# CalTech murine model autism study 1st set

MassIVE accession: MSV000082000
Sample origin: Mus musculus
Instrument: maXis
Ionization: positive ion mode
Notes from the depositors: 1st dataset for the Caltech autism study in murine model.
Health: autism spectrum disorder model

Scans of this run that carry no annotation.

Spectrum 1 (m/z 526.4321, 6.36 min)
| m/z | rel. int. |
|---|---|
| 89.0574 | 68 |
| 113.1313 | 10 |
| 140.0636 | 10 |
| 177.1112 | 12 |
| 229.8966 | 10 |
| 234.8591 | 9 |
| 269.9291 | 13 |
| 271.2562 | 9 |
| 283.1757 | 13 |
| 295.7923 | 11 |
| 324.8918 | 11 |
| 327.2078 | 15 |
| 332.9899 | 10 |
| 356.2041 | 12 |
| 357.9162 | 11 |
| 367.8745 | 10 |
| 381.1638 | 11 |
| 399.1506 | 10 |
| 402.9691 | 10 |
| 417.8692 | 14 |
| 421.3351 | 10 |
| 444.3616 | 16 |
| 474.6909 | 9 |
| 480.7029 | 17 |
| 505.3829 | 22 |
| 509.4060 | 67 |
| 524.3646 | 21 |
| 526.4355 | 100 |

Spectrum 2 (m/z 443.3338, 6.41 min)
| m/z | rel. int. |
|---|---|
| 126.0180 | 3 |
| 132.9820 | 4 |
| 162.9049 | 3 |
| 173.1306 | 3 |
| 174.9438 | 3 |
| 176.1865 | 3 |
| 189.1629 | 2 |
| 218.8335 | 2 |
| 231.2082 | 3 |
| 237.0262 | 3 |
| 241.0040 | 4 |
| 273.2360 | 6 |
| 277.1262 | 3 |
| 277.8629 | 3 |
| 282.2296 | 3 |
| 293.2790 | 3 |
| 304.0843 | 3 |
| 318.8271 | 2 |
| 352.6756 | 5 |
| 397.8712 | 5 |
| 402.9017 | 3 |
| 404.8855 | 4 |
| 422.7350 | 4 |
| 423.1839 | 4 |
| 425.3422 | 3 |
| 428.3158 | 3 |
| 441.2330 | 4 |
| 443.3341 | 100 |

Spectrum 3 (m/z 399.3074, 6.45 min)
| m/z | rel. int. |
|---|---|
| 121.0296 | 80 |
| 121.1032 | 68 |
| 123.0393 | 52 |
| 155.0771 | 90 |
| 157.0957 | 75 |
| 167.0633 | 42 |
| 171.8998 | 60 |
| 177.1184 | 45 |
| 183.0046 | 35 |
| 184.0758 | 48 |
| 185.9973 | 38 |
| 199.0230 | 62 |
| 214.1704 | 75 |
| 229.0028 | 35 |
| 258.1406 | 50 |
| 320.7909 | 40 |
| 327.1801 | 42 |
| 329.6844 | 30 |
| 331.1598 | 28 |
| 340.2881 | 100 |
| 357.2177 | 32 |
| 366.7516 | 40 |
| 374.0506 | 42 |
| 375.0799 | 55 |
| 379.2903 | 50 |
| 383.8686 | 95 |
| 396.7408 | 72 |
| 397.3023 | 38 |

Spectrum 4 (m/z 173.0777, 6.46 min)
| m/z | rel. int. |
|---|---|
| 85.9394 | 3 |
| 116.9592 | 4 |
| 125.9620 | 4 |
| 127.9799 | 4 |
| 133.9295 | 4 |
| 149.9590 | 5 |
| 161.0920 | 9 |
| 166.9539 | 4 |
| 173.0789 | 100 |

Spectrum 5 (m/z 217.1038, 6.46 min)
| m/z | rel. int. |
|---|---|
| 126.9618 | 6 |
| 129.9776 | 6 |
| 133.9294 | 14 |
| 139.0667 | 9 |
| 147.9573 | 7 |
| 151.9420 | 10 |
| 153.9387 | 5 |
| 158.0824 | 7 |
| 170.0484 | 4 |
| 173.0503 | 8 |
| 192.9769 | 7 |
| 192.9956 | 13 |
| 193.9311 | 9 |
| 194.9687 | 6 |
| 199.1069 | 7 |
| 217.1053 | 100 |

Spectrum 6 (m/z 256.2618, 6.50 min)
| m/z | rel. int. |
|---|---|
| 89.0616 | 6 |
| 141.0699 | 9 |
| 147.1112 | 7 |
| 174.9015 | 6 |
| 187.0108 | 7 |
| 202.8738 | 8 |
| 213.0121 | 6 |
| 226.8929 | 7 |
| 228.1390 | 8 |
| 243.1314 | 7 |
| 256.2601 | 100 |

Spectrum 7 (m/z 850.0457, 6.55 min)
| m/z | rel. int. |
|---|---|
| 87.0433 | 12 |
| 184.0786 | 11 |
| 186.0757 | 6 |
| 203.0115 | 5 |
| 205.0794 | 7 |
| 230.9230 | 5 |
| 233.9784 | 6 |
| 241.1094 | 8 |
| 246.9235 | 5 |
| 260.0982 | 6 |
| 299.2650 | 6 |
| 339.9373 | 14 |
| 527.8683 | 5 |
| 561.2747 | 7 |
| 563.9978 | 8 |
| 638.0621 | 6 |
| 663.9481 | 7 |
| 665.5662 | 9 |
| 669.6562 | 7 |
| 784.5578 | 8 |
| 798.6172 | 6 |
| 800.6202 | 5 |
| 808.0038 | 100 |
| 808.9622 | 7 |
| 809.0331 | 7 |
| 846.4869 | 6 |
| 846.5780 | 17 |
| 850.0459 | 51 |

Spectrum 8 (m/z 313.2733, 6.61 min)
| m/z | rel. int. |
|---|---|
| 81.0732 | 14 |
| 83.0855 | 6 |
| 91.0501 | 10 |
| 95.0833 | 9 |
| 131.0929 | 9 |
| 134.0035 | 6 |
| 156.8899 | 7 |
| 177.8780 | 10 |
| 183.1325 | 9 |
| 198.9132 | 12 |
| 207.9803 | 11 |
| 209.0831 | 10 |
| 211.7858 | 9 |
| 247.2401 | 11 |
| 251.8806 | 8 |
| 255.1026 | 8 |
| 257.2418 | 5 |
| 282.1440 | 17 |
| 284.8833 | 10 |
| 295.1947 | 13 |
| 308.9008 | 11 |
| 313.2762 | 100 |

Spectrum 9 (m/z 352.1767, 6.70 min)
| m/z | rel. int. |
|---|---|
| 90.9781 | 13 |
| 138.9807 | 13 |
| 139.1458 | 10 |
| 140.9841 | 13 |
| 141.0190 | 14 |
| 142.9988 | 13 |
| 158.0224 | 13 |
| 160.9762 | 13 |
| 166.9833 | 15 |
| 167.9621 | 17 |
| 179.0394 | 13 |
| 184.9904 | 14 |
| 185.0125 | 30 |
| 189.0134 | 11 |
| 197.0411 | 11 |
| 200.9831 | 10 |
| 201.0180 | 14 |
| 203.0315 | 11 |
| 217.0387 | 15 |
| 224.0652 | 15 |
| 239.0738 | 12 |
| 262.9641 | 15 |
| 269.1016 | 18 |
| 270.8607 | 10 |
| 309.1589 | 21 |
| 311.1459 | 19 |
| 327.1582 | 12 |
| 329.1584 | 100 |

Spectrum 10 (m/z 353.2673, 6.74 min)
| m/z | rel. int. |
|---|---|
| 85.0470 | 7 |
| 85.1015 | 14 |
| 123.0448 | 9 |
| 135.0017 | 6 |
| 154.9874 | 6 |
| 159.0280 | 7 |
| 169.0356 | 8 |
| 173.0129 | 6 |
| 181.9488 | 6 |
| 185.0074 | 7 |
| 199.0340 | 13 |
| 211.0196 | 7 |
| 213.0369 | 6 |
| 230.1401 | 7 |
| 235.9508 | 7 |
| 311.1592 | 25 |
| 312.1526 | 5 |
| 313.1521 | 11 |
| 329.1636 | 32 |
| 330.1685 | 8 |
| 331.2305 | 6 |
| 331.3061 | 43 |
| 332.1531 | 6 |
| 336.1632 | 6 |
| 343.2558 | 7 |
| 349.3083 | 6 |
| 351.1242 | 9 |
| 353.2648 | 100 |

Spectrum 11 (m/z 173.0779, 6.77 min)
| m/z | rel. int. |
|---|---|
| 103.0765 | 4 |
| 167.9521 | 20 |
| 173.0766 | 100 |

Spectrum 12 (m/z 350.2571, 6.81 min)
| m/z | rel. int. |
|---|---|
| 85.0995 | 7 |
| 95.0856 | 12 |
| 112.0292 | 13 |
| 123.1157 | 7 |
| 136.0533 | 13 |
| 145.1215 | 7 |
| 149.0134 | 11 |
| 167.0381 | 6 |
| 202.0331 | 6 |
| 227.2026 | 7 |
| 231.0519 | 7 |
| 232.1498 | 6 |
| 239.2310 | 25 |
| 239.2625 | 7 |
| 241.0707 | 6 |
| 241.1484 | 6 |
| 292.6965 | 9 |
| 313.2702 | 71 |
| 313.6948 | 9 |
| 314.2845 | 13 |
| 315.2798 | 11 |
| 322.3825 | 7 |
| 327.1727 | 7 |
| 331.2204 | 25 |
| 331.2856 | 31 |
| 332.1310 | 6 |
| 332.2875 | 19 |
| 350.2556 | 100 |

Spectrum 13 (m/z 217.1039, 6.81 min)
| m/z | rel. int. |
|---|---|
| 135.9247 | 7 |
| 174.0590 | 12 |
| 174.9483 | 6 |
| 198.1831 | 10 |
| 217.1035 | 100 |

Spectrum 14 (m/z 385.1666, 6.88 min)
| m/z | rel. int. |
|---|---|
| 128.0656 | 20 |
| 164.9946 | 14 |
| 165.9675 | 26 |
| 169.0063 | 16 |
| 171.0011 | 14 |
| 179.0093 | 19 |
| 185.0088 | 15 |
| 186.9937 | 18 |
| 189.0044 | 39 |
| 191.0015 | 44 |
| 195.0317 | 15 |
| 197.0099 | 14 |
| 198.9975 | 17 |
| 201.0217 | 16 |
| 203.0168 | 24 |
| 207.0437 | 15 |
| 211.0244 | 18 |
| 215.0179 | 29 |
| 217.0223 | 19 |
| 225.0187 | 20 |
| 229.0146 | 14 |
| 229.0360 | 35 |
| 237.0414 | 19 |
| 275.0498 | 23 |
| 285.1133 | 19 |
| 383.1693 | 100 |
| 383.3302 | 20 |
| 385.1689 | 29 |

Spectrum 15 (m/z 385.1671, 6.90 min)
| m/z | rel. int. |
|---|---|
| 140.9858 | 16 |
| 145.0990 | 16 |
| 153.9890 | 14 |
| 155.9883 | 23 |
| 156.9948 | 20 |
| 157.0137 | 29 |
| 166.9914 | 16 |
| 169.0140 | 26 |
| 174.9912 | 18 |
| 179.0130 | 16 |
| 189.0028 | 55 |
| 190.0095 | 16 |
| 191.0021 | 14 |
| 203.0198 | 20 |
| 211.0200 | 15 |
| 213.0132 | 14 |
| 215.0116 | 17 |
| 217.0538 | 18 |
| 231.0357 | 21 |
| 235.0474 | 14 |
| 253.0563 | 16 |
| 257.0345 | 18 |
| 261.0352 | 18 |
| 273.0533 | 16 |
| 275.0505 | 29 |
| 278.0799 | 23 |
| 383.1643 | 100 |
| 385.1637 | 54 |

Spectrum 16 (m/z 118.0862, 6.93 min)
| m/z | rel. int. |
|---|---|
| 112.9956 | 5 |
| 118.0868 | 100 |

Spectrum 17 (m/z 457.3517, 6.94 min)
| m/z | rel. int. |
|---|---|
| 83.0627 | 6 |
| 135.0251 | 9 |
| 189.9465 | 8 |
| 210.0861 | 9 |
| 223.9640 | 8 |
| 263.0023 | 8 |
| 266.1342 | 6 |
| 294.9598 | 9 |
| 308.9082 | 5 |
| 320.8745 | 8 |
| 339.0489 | 8 |
| 339.1895 | 10 |
| 339.2191 | 7 |
| 339.2884 | 6 |
| 354.0863 | 6 |
| 357.2311 | 5 |
| 364.9771 | 4 |
| 367.1927 | 6 |
| 375.8502 | 4 |
| 411.2289 | 7 |
| 413.8416 | 6 |
| 414.3219 | 5 |
| 416.2405 | 6 |
| 450.2688 | 11 |
| 451.7786 | 6 |
| 455.1969 | 12 |
| 455.2385 | 17 |
| 457.3501 | 100 |

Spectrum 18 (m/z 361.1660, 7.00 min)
| m/z | rel. int. |
|---|---|
| 140.9833 | 14 |
| 153.9916 | 12 |
| 154.9813 | 12 |
| 157.0160 | 14 |
| 164.9972 | 20 |
| 169.0182 | 17 |
| 170.9892 | 12 |
| 183.0298 | 20 |
| 185.0101 | 14 |
| 189.0041 | 25 |
| 194.9899 | 13 |
| 197.0085 | 13 |
| 199.0038 | 17 |
| 201.0086 | 16 |
| 205.0121 | 14 |
| 210.9945 | 18 |
| 211.0298 | 14 |
| 213.0151 | 13 |
| 219.0300 | 15 |
| 223.0268 | 35 |
| 228.9976 | 14 |
| 229.0391 | 35 |
| 251.0326 | 13 |
| 263.0560 | 22 |
| 265.0771 | 12 |
| 294.0659 | 13 |
| 359.1656 | 81 |
| 361.1669 | 100 |

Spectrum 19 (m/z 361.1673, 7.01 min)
| m/z | rel. int. |
|---|---|
| 140.9841 | 10 |
| 152.9989 | 9 |
| 153.0225 | 12 |
| 154.9726 | 10 |
| 163.0062 | 9 |
| 164.9949 | 18 |
| 169.0146 | 26 |
| 181.0103 | 15 |
| 199.0223 | 11 |
| 203.0224 | 10 |
| 203.0432 | 11 |
| 207.0584 | 14 |
| 209.0804 | 12 |
| 211.0234 | 10 |
| 213.0019 | 10 |
| 213.0169 | 10 |
| 225.0375 | 19 |
| 227.0131 | 15 |
| 227.0309 | 15 |
| 229.0258 | 20 |
| 241.0344 | 22 |
| 243.0506 | 14 |
| 249.0402 | 13 |
| 262.1167 | 10 |
| 277.0641 | 10 |
| 313.3465 | 11 |
| 359.1636 | 73 |
| 361.1690 | 100 |

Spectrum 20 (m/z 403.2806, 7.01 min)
| m/z | rel. int. |
|---|---|
| 151.9246 | 5 |
| 160.9474 | 6 |
| 173.0248 | 4 |
| 174.9885 | 3 |
| 178.9907 | 3 |
| 185.0085 | 4 |
| 186.9887 | 4 |
| 189.0023 | 4 |
| 190.0022 | 4 |
| 197.0365 | 4 |
| 197.0739 | 5 |
| 211.0220 | 7 |
| 217.1961 | 3 |
| 237.0593 | 4 |
| 256.1851 | 4 |
| 258.0546 | 4 |
| 275.2276 | 5 |
| 276.8210 | 4 |
| 309.0891 | 4 |
| 311.1517 | 4 |
| 324.2749 | 4 |
| 343.1953 | 26 |
| 358.1576 | 10 |
| 360.1648 | 5 |
| 361.1643 | 10 |
| 363.1544 | 6 |
| 401.2765 | 3 |
| 403.2823 | 100 |

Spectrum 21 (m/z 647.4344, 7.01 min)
| m/z | rel. int. |
|---|---|
| 247.1363 | 2 |
| 327.2240 | 2 |
| 343.1940 | 100 |
| 344.0948 | 2 |
| 344.1945 | 22 |
| 345.1997 | 5 |
| 361.2042 | 55 |
| 362.2095 | 11 |
| 647.4431 | 4 |

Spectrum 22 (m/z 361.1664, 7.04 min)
| m/z | rel. int. |
|---|---|
| 140.9793 | 9 |
| 146.9982 | 8 |
| 156.0064 | 9 |
| 156.9908 | 8 |
| 157.0143 | 7 |
| 167.0011 | 13 |
| 169.0142 | 9 |
| 189.0073 | 8 |
| 191.0009 | 12 |
| 195.0395 | 8 |
| 200.9930 | 8 |
| 203.0202 | 14 |
| 207.0262 | 11 |
| 223.0217 | 17 |
| 225.0179 | 7 |
| 229.0342 | 20 |
| 231.0334 | 8 |
| 237.0415 | 7 |
| 241.0368 | 18 |
| 243.0400 | 7 |
| 253.0560 | 7 |
| 259.0726 | 6 |
| 265.0788 | 11 |
| 279.0820 | 6 |
| 305.1028 | 7 |
| 359.1669 | 100 |
| 359.2234 | 8 |
| 361.1641 | 72 |

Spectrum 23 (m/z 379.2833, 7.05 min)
| m/z | rel. int. |
|---|---|
| 89.0563 | 8 |
| 109.0998 | 6 |
| 113.9765 | 8 |
| 155.9850 | 6 |
| 157.0994 | 4 |
| 169.0833 | 6 |
| 171.0513 | 6 |
| 189.0266 | 8 |
| 234.0904 | 6 |
| 238.0748 | 6 |
| 241.0762 | 6 |
| 262.0503 | 11 |
| 268.0949 | 6 |
| 271.7231 | 10 |
| 317.2447 | 5 |
| 338.1589 | 7 |
| 346.2598 | 10 |
| 354.1964 | 7 |
| 361.2003 | 11 |
| 363.3260 | 10 |
| 377.3347 | 13 |
| 379.2797 | 100 |

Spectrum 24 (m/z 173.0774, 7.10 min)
| m/z | rel. int. |
|---|---|
| 95.0831 | 9 |
| 133.8855 | 6 |
| 134.0693 | 8 |
| 142.0594 | 9 |
| 149.9409 | 5 |
| 153.9580 | 7 |
| 167.9485 | 8 |
| 173.0782 | 100 |

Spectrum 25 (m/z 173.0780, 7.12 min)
| m/z | rel. int. |
|---|---|
| 132.9493 | 5 |
| 149.9411 | 23 |
| 156.9711 | 18 |
| 173.0758 | 100 |

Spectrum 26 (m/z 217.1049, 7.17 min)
| m/z | rel. int. |
|---|---|
| 81.0671 | 4 |
| 85.1013 | 7 |
| 133.9297 | 8 |
| 151.9362 | 3 |
| 153.9364 | 4 |
| 157.0031 | 4 |
| 171.9462 | 4 |
| 174.9569 | 10 |
| 176.9576 | 6 |
| 195.0493 | 5 |
| 199.1403 | 6 |
| 217.1047 | 100 |

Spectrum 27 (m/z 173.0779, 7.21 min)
| m/z | rel. int. |
|---|---|
| 131.9057 | 12 |
| 138.9638 | 6 |
| 154.9398 | 10 |
| 154.9629 | 12 |
| 173.0792 | 100 |

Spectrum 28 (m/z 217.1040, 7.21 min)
| m/z | rel. int. |
|---|---|
| 83.0908 | 12 |
| 91.9656 | 11 |
| 132.0787 | 9 |
| 133.9306 | 14 |
| 174.9005 | 8 |
| 176.0348 | 9 |
| 176.9526 | 7 |
| 177.0813 | 6 |
| 180.8674 | 9 |
| 192.9687 | 4 |
| 201.0444 | 8 |
| 201.1686 | 8 |
| 211.9906 | 8 |
| 213.9193 | 10 |
| 217.1026 | 100 |

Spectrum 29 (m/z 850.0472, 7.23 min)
| m/z | rel. int. |
|---|---|
| 124.1385 | 5 |
| 152.9948 | 6 |
| 157.0837 | 6 |
| 184.0709 | 9 |
| 388.8573 | 6 |
| 393.8181 | 5 |
| 403.9359 | 6 |
| 406.9057 | 7 |
| 425.2065 | 5 |
| 429.9472 | 6 |
| 434.2535 | 5 |
| 464.2345 | 7 |
| 485.8543 | 5 |
| 499.0610 | 5 |
| 543.9581 | 5 |
| 551.3045 | 5 |
| 562.9584 | 5 |
| 596.3698 | 7 |
| 597.5880 | 5 |
| 635.8932 | 7 |
| 635.9554 | 5 |
| 675.9905 | 8 |
| 807.8126 | 7 |
| 808.0005 | 100 |
| 808.0673 | 6 |
| 809.0128 | 16 |
| 846.5447 | 8 |
| 850.0450 | 45 |

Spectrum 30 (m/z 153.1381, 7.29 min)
| m/z | rel. int. |
|---|---|
| 133.9746 | 11 |
| 135.9721 | 9 |
| 141.9598 | 8 |
| 153.1380 | 100 |

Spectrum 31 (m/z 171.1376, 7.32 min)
| m/z | rel. int. |
|---|---|
| 169.9868 | 6 |
| 171.0563 | 12 |
| 171.1381 | 100 |

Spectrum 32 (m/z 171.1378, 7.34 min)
| m/z | rel. int. |
|---|---|
| 102.0643 | 7 |
| 129.9336 | 3 |
| 171.1355 | 100 |

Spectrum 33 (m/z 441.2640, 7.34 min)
| m/z | rel. int. |
|---|---|
| 107.0853 | 9 |
| 121.0632 | 11 |
| 177.9068 | 10 |
| 187.9712 | 8 |
| 232.9367 | 7 |
| 246.9890 | 13 |
| 277.1302 | 7 |
| 304.0155 | 8 |
| 335.3053 | 8 |
| 346.8721 | 12 |
| 367.7132 | 5 |
| 393.7951 | 11 |
| 402.8051 | 5 |
| 404.3558 | 6 |
| 421.2626 | 10 |
| 421.4637 | 6 |
| 439.2317 | 7 |
| 441.2635 | 100 |

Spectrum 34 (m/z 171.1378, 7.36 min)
| m/z | rel. int. |
|---|---|
| 147.9903 | 8 |
| 148.9537 | 14 |
| 153.9334 | 8 |
| 155.9748 | 4 |
| 171.1357 | 100 |

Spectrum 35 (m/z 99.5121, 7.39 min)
| m/z | rel. int. |
|---|---|
| 83.0461 | 10 |
| 87.0047 | 17 |
| 87.8912 | 8 |
| 88.0051 | 17 |
| 96.0074 | 39 |
| 97.0101 | 100 |

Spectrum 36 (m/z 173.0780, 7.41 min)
| m/z | rel. int. |
|---|---|
| 126.9660 | 8 |
| 132.9569 | 11 |
| 149.9450 | 14 |
| 154.9695 | 13 |
| 155.9752 | 8 |
| 156.9758 | 9 |
| 173.0775 | 100 |

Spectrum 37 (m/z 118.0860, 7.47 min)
| m/z | rel. int. |
|---|---|
| 76.9309 | 3 |
| 115.0563 | 6 |
| 116.0296 | 6 |
| 118.0842 | 100 |

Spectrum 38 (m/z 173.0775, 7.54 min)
| m/z | rel. int. |
|---|---|
| 129.1004 | 5 |
| 145.0694 | 7 |
| 145.9786 | 7 |
| 149.9431 | 4 |
| 150.0294 | 12 |
| 154.0815 | 8 |
| 169.9476 | 10 |
| 171.0628 | 5 |
| 173.0767 | 100 |

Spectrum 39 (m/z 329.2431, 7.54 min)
| m/z | rel. int. |
|---|---|
| 105.0658 | 7 |
| 117.9629 | 8 |
| 124.0806 | 13 |
| 139.0791 | 10 |
| 155.0858 | 10 |
| 171.0143 | 5 |
| 176.9950 | 10 |
| 191.0918 | 9 |
| 205.1257 | 10 |
| 208.1101 | 14 |
| 227.0809 | 9 |
| 229.0673 | 9 |
| 231.2177 | 13 |
| 247.2051 | 11 |
| 258.8821 | 6 |
| 285.2446 | 16 |
| 288.1446 | 10 |
| 288.9618 | 8 |
| 295.2390 | 14 |
| 295.2806 | 8 |
| 327.3573 | 9 |
| 329.2411 | 100 |

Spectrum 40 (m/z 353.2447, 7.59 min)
| m/z | rel. int. |
|---|---|
| 97.1031 | 6 |
| 135.0813 | 14 |
| 175.1394 | 7 |
| 184.9508 | 10 |
| 190.8933 | 12 |
| 200.0780 | 7 |
| 207.1148 | 10 |
| 235.2348 | 8 |
| 238.1067 | 12 |
| 254.0919 | 11 |
| 267.1580 | 8 |
| 273.9364 | 10 |
| 275.9190 | 14 |
| 296.2976 | 8 |
| 311.1363 | 7 |
| 321.6668 | 14 |
| 327.9031 | 9 |
| 329.0109 | 9 |
| 331.3047 | 39 |
| 332.3080 | 11 |
| 351.1762 | 19 |
| 351.2224 | 11 |
| 353.2480 | 100 |

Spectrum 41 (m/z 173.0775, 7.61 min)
| m/z | rel. int. |
|---|---|
| 85.0635 | 10 |
| 107.9471 | 10 |
| 131.9740 | 9 |
| 133.9280 | 12 |
| 141.9580 | 10 |
| 151.9403 | 13 |
| 159.1034 | 4 |
| 167.9462 | 7 |
| 173.0804 | 100 |

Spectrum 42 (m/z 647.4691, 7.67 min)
| m/z | rel. int. |
|---|---|
| 99.9607 | 12 |
| 111.0730 | 13 |
| 111.1171 | 10 |
| 153.9839 | 18 |
| 156.9967 | 15 |
| 158.9944 | 13 |
| 183.0077 | 17 |
| 215.0033 | 14 |
| 261.0492 | 13 |
| 262.2480 | 10 |
| 264.8693 | 13 |
| 299.9947 | 12 |
| 311.1641 | 11 |
| 312.1703 | 9 |
| 326.1542 | 14 |
| 337.9007 | 10 |
| 356.1501 | 9 |
| 359.2159 | 11 |
| 392.3008 | 10 |
| 409.2233 | 11 |
| 462.0483 | 11 |
| 540.9906 | 12 |
| 573.4194 | 11 |
| 593.6522 | 10 |
| 608.4323 | 11 |
| 627.4400 | 21 |
| 643.0190 | 12 |
| 647.4771 | 100 |

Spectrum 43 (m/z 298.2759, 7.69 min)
| m/z | rel. int. |
|---|---|
| 83.0888 | 9 |
| 85.1001 | 7 |
| 89.0570 | 6 |
| 95.0885 | 5 |
| 104.0729 | 8 |
| 125.1363 | 6 |
| 127.0837 | 6 |
| 152.1451 | 6 |
| 155.0042 | 6 |
| 167.1412 | 5 |
| 169.0554 | 9 |
| 183.0389 | 6 |
| 195.1722 | 9 |
| 197.0769 | 13 |
| 219.1916 | 6 |
| 221.2231 | 5 |
| 224.1046 | 7 |
| 233.8997 | 6 |
| 239.2352 | 41 |
| 240.2425 | 11 |
| 242.8760 | 6 |
| 250.8727 | 5 |
| 257.0318 | 6 |
| 257.1183 | 6 |
| 257.2454 | 100 |
| 258.2505 | 31 |
| 267.0084 | 6 |
| 275.2570 | 41 |

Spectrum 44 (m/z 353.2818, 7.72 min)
| m/z | rel. int. |
|---|---|
| 89.0429 | 6 |
| 97.1002 | 12 |
| 99.0615 | 7 |
| 107.0542 | 10 |
| 123.0478 | 15 |
| 138.0670 | 9 |
| 143.0019 | 8 |
| 172.0842 | 9 |
| 184.0250 | 7 |
| 193.0324 | 10 |
| 220.1374 | 8 |
| 229.0395 | 8 |
| 230.1357 | 11 |
| 231.1398 | 10 |
| 296.0774 | 13 |
| 315.1641 | 7 |
| 317.2545 | 12 |
| 331.1589 | 8 |
| 331.1815 | 9 |
| 331.2138 | 10 |
| 331.3034 | 10 |
| 331.7848 | 7 |
| 348.1848 | 10 |
| 349.1772 | 8 |
| 351.1820 | 9 |
| 351.2074 | 11 |
| 351.2487 | 9 |
| 353.2855 | 100 |

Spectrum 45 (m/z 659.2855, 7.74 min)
| m/z | rel. int. |
|---|---|
| 149.0064 | 3 |
| 158.0123 | 2 |
| 164.0977 | 4 |
| 175.1488 | 2 |
| 176.0144 | 2 |
| 187.0861 | 3 |
| 197.0398 | 2 |
| 231.0522 | 3 |
| 267.8979 | 3 |
| 310.1686 | 2 |
| 325.1773 | 2 |
| 334.0175 | 2 |
| 339.0340 | 2 |
| 379.1875 | 2 |
| 380.2530 | 2 |
| 391.3006 | 4 |
| 400.2325 | 2 |
| 401.2424 | 11 |
| 422.3579 | 2 |
| 468.3474 | 3 |
| 532.9555 | 3 |
| 592.2535 | 3 |
| 610.0977 | 2 |
| 628.4103 | 2 |
| 637.3115 | 2 |
| 638.3047 | 3 |
| 639.3121 | 4 |
| 659.2858 | 100 |

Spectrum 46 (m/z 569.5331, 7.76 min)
| m/z | rel. int. |
|---|---|
| 77.0046 | 5 |
| 95.0151 | 4 |
| 98.1035 | 4 |
| 109.1002 | 4 |
| 117.0336 | 6 |
| 127.0934 | 5 |
| 181.0013 | 3 |
| 195.0038 | 3 |
| 241.9960 | 5 |
| 246.2216 | 4 |
| 282.7945 | 3 |
| 293.1167 | 3 |
| 298.2167 | 4 |
| 302.7799 | 3 |
| 307.1522 | 4 |
| 317.2486 | 4 |
| 331.3054 | 4 |
| 341.2982 | 4 |
| 401.2471 | 3 |
| 422.3537 | 4 |
| 450.3793 | 5 |
| 453.9460 | 6 |
| 494.4186 | 4 |
| 537.0093 | 4 |
| 551.4919 | 3 |
| 551.8790 | 4 |
| 552.0344 | 3 |
| 569.5308 | 100 |

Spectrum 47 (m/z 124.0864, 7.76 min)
| m/z | rel. int. |
|---|---|
| 123.0589 | 5 |
| 123.0879 | 31 |
| 123.9617 | 16 |
| 124.0388 | 8 |
| 124.0855 | 100 |

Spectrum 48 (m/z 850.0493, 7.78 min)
| m/z | rel. int. |
|---|---|
| 87.0447 | 6 |
| 181.9563 | 4 |
| 184.0729 | 6 |
| 221.9550 | 5 |
| 253.0807 | 4 |
| 299.2581 | 6 |
| 299.9224 | 6 |
| 313.1956 | 5 |
| 328.9676 | 7 |
| 331.2151 | 12 |
| 347.3073 | 5 |
| 348.9829 | 5 |
| 359.9501 | 7 |
| 411.9526 | 6 |
| 432.9557 | 6 |
| 465.8719 | 4 |
| 489.1983 | 6 |
| 675.9852 | 13 |
| 680.8388 | 5 |
| 706.4767 | 5 |
| 736.0063 | 6 |
| 771.9047 | 6 |
| 782.8723 | 5 |
| 807.9916 | 100 |
| 808.0635 | 5 |
| 808.9362 | 5 |
| 809.0148 | 16 |
| 850.0559 | 65 |

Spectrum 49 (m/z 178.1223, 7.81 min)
| m/z | rel. int. |
|---|---|
| 119.0489 | 32 |
| 153.9772 | 8 |
| 156.9915 | 8 |
| 158.9596 | 8 |
| 178.1243 | 100 |

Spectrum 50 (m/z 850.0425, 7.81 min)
| m/z | rel. int. |
|---|---|
| 102.0745 | 5 |
| 140.0697 | 5 |
| 155.9826 | 4 |
| 207.9535 | 4 |
| 228.9033 | 5 |
| 245.9376 | 9 |
| 248.9206 | 5 |
| 262.1905 | 4 |
| 315.8030 | 4 |
| 329.2584 | 4 |
| 342.3065 | 4 |
| 419.9137 | 4 |
| 451.9471 | 5 |
| 476.8278 | 5 |
| 523.9588 | 4 |
| 556.9970 | 5 |
| 561.1821 | 5 |
| 563.9543 | 5 |
| 618.4794 | 6 |
| 655.9888 | 4 |
| 675.9744 | 7 |
| 808.0006 | 100 |
| 808.9135 | 4 |
| 808.9976 | 25 |
| 830.4395 | 5 |
| 846.6428 | 6 |
| 847.4996 | 4 |
| 850.0453 | 29 |

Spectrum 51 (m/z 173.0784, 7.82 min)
| m/z | rel. int. |
|---|---|
| 126.9799 | 7 |
| 133.9272 | 11 |
| 137.9673 | 10 |
| 149.9589 | 9 |
| 151.9373 | 8 |
| 153.9593 | 8 |
| 155.1458 | 10 |
| 155.9751 | 8 |
| 167.9745 | 7 |
| 169.8657 | 5 |
| 173.0777 | 100 |
